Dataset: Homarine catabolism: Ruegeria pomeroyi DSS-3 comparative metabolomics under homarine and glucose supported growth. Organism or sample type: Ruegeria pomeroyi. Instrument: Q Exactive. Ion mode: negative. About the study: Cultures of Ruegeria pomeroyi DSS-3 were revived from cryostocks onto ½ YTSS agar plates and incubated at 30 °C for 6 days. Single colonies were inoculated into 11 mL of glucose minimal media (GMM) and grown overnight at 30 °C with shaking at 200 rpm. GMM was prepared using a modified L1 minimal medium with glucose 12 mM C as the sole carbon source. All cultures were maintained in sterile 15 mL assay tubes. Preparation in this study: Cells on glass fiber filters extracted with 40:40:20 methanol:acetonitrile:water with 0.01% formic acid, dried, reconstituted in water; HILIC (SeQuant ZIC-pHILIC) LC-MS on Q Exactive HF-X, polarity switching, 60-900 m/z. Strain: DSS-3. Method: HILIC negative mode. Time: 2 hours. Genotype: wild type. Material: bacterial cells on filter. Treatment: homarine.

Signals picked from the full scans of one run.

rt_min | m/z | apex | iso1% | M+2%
21.79 | 115.029 | 3.3e4 | - | -
21.81 | 173.082 | 1.0e5 | - | -
21.81 | 196.062 | 5.7e4 | - | -
21.81 | 71.013 | 4.4e4 | - | -
21.81 | 203.057 | 3.9e4 | - | -
21.81 | 123.030 | 3.5e4 | - | -
21.82 | 185.046 | 4.1e4 | - | -
21.82 | 99.008 | 4.1e4 | - | -
21.82 | 174.954 | 3.5e4 | - | -
21.84 | 172.970 | 3.6e4 | - | -
21.87 | 199.170 | 5.6e4 | - | -
21.87 | 226.815 | 5.1e4 | - | -
21.87 | 107.037 | 4.9e4 | - | -
21.87 | 96.984 | 4.7e4 | - | -
21.89 | 154.946 | 1.1e5 | - | -
21.89 | 232.924 | 7.3e4 | - | -
21.89 | 105.935 | 5.7e4 | - | -
21.89 | 173.957 | 5.2e4 | - | -
21.89 | 248.973 | 4.6e4 | - | -
21.89 | 228.070 | 4.6e4 | - | -
21.90 | 122.024 | 3.7e4 | - | -
21.92 | 61.014 | 5.5e4 | - | -
21.92 | 116.958 | 3.6e4 | - | -
21.93 | 118.008 | 4.0e4 | - | -
21.95 | 134.960 | 3.9e4 | - | -
21.95 | 156.939 | 3.3e4 | - | -
21.96 | 143.070 | 3.9e4 | - | -
21.98 | 96.976 | 1.4e5 | - | -
22.00 | 61.017 | 1.1e5 | - | -
22.00 | 83.032 | 3.9e4 | - | -
22.01 | 128.009 | 3.3e4 | - | -
22.03 | 103.039 | 4.6e4 | - | -
22.03 | 142.962 | 3.8e4 | - | -
22.04 | 133.984 | 3.6e4 | - | -
22.04 | 172.051 | 3.2e4 | - | -
22.07 | 132.019 | 6.0e4 | - | -
22.07 | 149.054 | 5.9e4 | - | -
22.07 | 156.056 | 5.7e4 | - | -
22.07 | 255.100 | 4.5e4 | - | -
22.07 | 217.073 | 4.2e4 | - | -
